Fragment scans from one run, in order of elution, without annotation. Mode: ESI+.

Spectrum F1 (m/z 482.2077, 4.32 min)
strong (>30%): 465.173
medium (5-30%): 440.110 464.429

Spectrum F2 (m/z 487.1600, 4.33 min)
strong (>30%): 439.937 481.982
medium (5-30%): 469.254

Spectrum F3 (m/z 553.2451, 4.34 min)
strong (>30%): 495.188
medium (5-30%): 465.319 466.184 493.260 535.298 544.888

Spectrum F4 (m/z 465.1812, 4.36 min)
strong (>30%): 387.202 433.190
medium (5-30%): 408.328 409.164

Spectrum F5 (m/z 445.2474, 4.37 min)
strong (>30%): 389.456 427.226 428.466 429.116
medium (5-30%): 217.872 243.139 313.327 342.419 363.171 381.289 385.154 387.175 399.174 402.237 408.674 410.327 417.336 429.986

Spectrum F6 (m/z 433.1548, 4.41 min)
strong (>30%): 377.069
medium (5-30%): 321.012 347.050
weak (<5%): 387.198 388.269

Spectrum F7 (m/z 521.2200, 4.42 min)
strong (>30%): 444.301 461.230 463.114 503.409 504.290
medium (5-30%): 303.305 379.394 401.323 409.171 421.335 433.214 459.469 465.153 475.261 477.214 485.238 512.794 515.602

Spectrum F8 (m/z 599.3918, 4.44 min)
strong (>30%): 184.177 216.093 298.188 385.252 467.337 499.309
medium (5-30%): 302.196 416.205 459.280 581.227
weak (<5%): 159.042 166.150 539.221

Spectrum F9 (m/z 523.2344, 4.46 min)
strong (>30%): 465.233
weak (<5%): 463.304

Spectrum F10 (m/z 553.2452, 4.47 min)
strong (>30%): 439.128 495.192
medium (5-30%): 90.928 121.906 121.951 152.138 191.214 230.002 231.766 369.183 446.453 496.147
weak (<5%): 90.925 194.153

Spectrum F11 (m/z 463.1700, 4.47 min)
strong (>30%): 407.103
medium (5-30%): 275.009 351.040 463.166

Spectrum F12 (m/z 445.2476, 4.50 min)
strong (>30%): 95.128 185.180 283.234 313.032 347.319 361.380 373.246 381.378 387.172 389.107 410.179 427.387 436.955 438.717
medium (5-30%): 138.123 333.126 339.345 409.273

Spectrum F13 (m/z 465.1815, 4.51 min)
strong (>30%): 387.214 433.184
medium (5-30%): 409.177

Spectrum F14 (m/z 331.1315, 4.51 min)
strong (>30%): 174.994 275.053 331.132
medium (5-30%): 231.046
weak (<5%): 83.084 101.063 181.011 227.001 313.061

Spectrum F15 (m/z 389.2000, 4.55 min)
strong (>30%): 332.135 333.137
medium (5-30%): 389.199
weak (<5%): 175.017 277.074

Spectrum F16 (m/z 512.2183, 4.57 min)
strong (>30%): 495.352
medium (5-30%): 343.329 422.440 427.116 452.145 456.118 467.221 469.748 494.132 503.470
weak (<5%): 311.267 382.228 440.112 449.327 455.130 466.277 477.277 504.490

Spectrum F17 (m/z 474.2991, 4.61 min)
strong (>30%): 387.158 439.340 456.438 457.271
medium (5-30%): 255.132 341.248 344.082 397.145 399.285 411.293 414.747 415.415 416.224 423.291 426.680 455.411 467.572 468.203

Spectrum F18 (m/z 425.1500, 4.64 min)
strong (>30%): 325.227 365.179 407.292
medium (5-30%): 123.126 293.354 323.316 337.213 343.144 351.236 367.287 369.293 379.236 381.344 389.381 393.362 395.243 406.404 408.267

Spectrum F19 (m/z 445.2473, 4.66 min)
strong (>30%): 427.313 428.525 433.000
medium (5-30%): 147.188 151.166 243.254 259.181 296.222 307.221 323.094 354.360 371.247 399.236 409.439 410.252 426.321 429.141 436.884

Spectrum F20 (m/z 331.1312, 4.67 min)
strong (>30%): 175.006 231.089 275.060
medium (5-30%): 83.107 181.088 227.101 313.180

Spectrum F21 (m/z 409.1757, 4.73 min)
strong (>30%): 349.295 391.260
medium (5-30%): 123.093 209.122 251.237 281.192 295.034 309.321 321.189 335.305 351.264 353.148 363.387 367.423 373.146 377.287 390.249 392.200

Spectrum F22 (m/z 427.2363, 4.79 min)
strong (>30%): 269.287 315.243 367.223 409.285
medium (5-30%): 185.189 235.089 281.095 295.201 297.275 309.233 323.189 325.310 339.256 353.298 383.020 391.347 395.263 410.329

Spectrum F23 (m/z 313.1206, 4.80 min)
strong (>30%): 83.068 257.050
medium (5-30%): 175.004 227.096 295.165
weak (<5%): 225.054 253.196 267.232

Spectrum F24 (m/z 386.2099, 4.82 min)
strong (>30%): 369.164
medium (5-30%): 314.151 351.156 368.230
weak (<5%): 350.233 354.301

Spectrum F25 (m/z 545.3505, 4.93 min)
strong (>30%): 485.198 487.182 488.320 489.159 527.274 528.249
medium (5-30%): 269.128 339.079 345.254 369.171 415.221 425.304 442.963 457.154 471.255 474.920 509.102 513.265

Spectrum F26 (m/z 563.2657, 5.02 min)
strong (>30%): 507.175
medium (5-30%): 503.289 505.267 545.302
weak (<5%): 393.115 519.190 546.423

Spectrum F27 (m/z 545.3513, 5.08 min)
strong (>30%): 485.297 489.223 527.161 536.611
medium (5-30%): 300.371 366.320 369.133 415.241 419.308 423.449 467.392 471.375 487.319 503.236 510.351 513.312 528.200 535.867

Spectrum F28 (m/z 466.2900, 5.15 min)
strong (>30%): 104.107 184.074 466.294
medium (5-30%): 448.284

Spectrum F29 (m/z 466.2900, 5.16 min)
strong (>30%): 448.340
medium (5-30%): 104.128 184.103 449.226

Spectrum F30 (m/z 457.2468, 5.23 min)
strong (>30%): 156.178 325.167 397.197 399.116 439.124
medium (5-30%): 253.160 267.160 327.110 353.217 369.245 383.206 401.400 411.352 413.231 415.220 421.110 425.243 440.252

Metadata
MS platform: LTQ Velos ETD
Study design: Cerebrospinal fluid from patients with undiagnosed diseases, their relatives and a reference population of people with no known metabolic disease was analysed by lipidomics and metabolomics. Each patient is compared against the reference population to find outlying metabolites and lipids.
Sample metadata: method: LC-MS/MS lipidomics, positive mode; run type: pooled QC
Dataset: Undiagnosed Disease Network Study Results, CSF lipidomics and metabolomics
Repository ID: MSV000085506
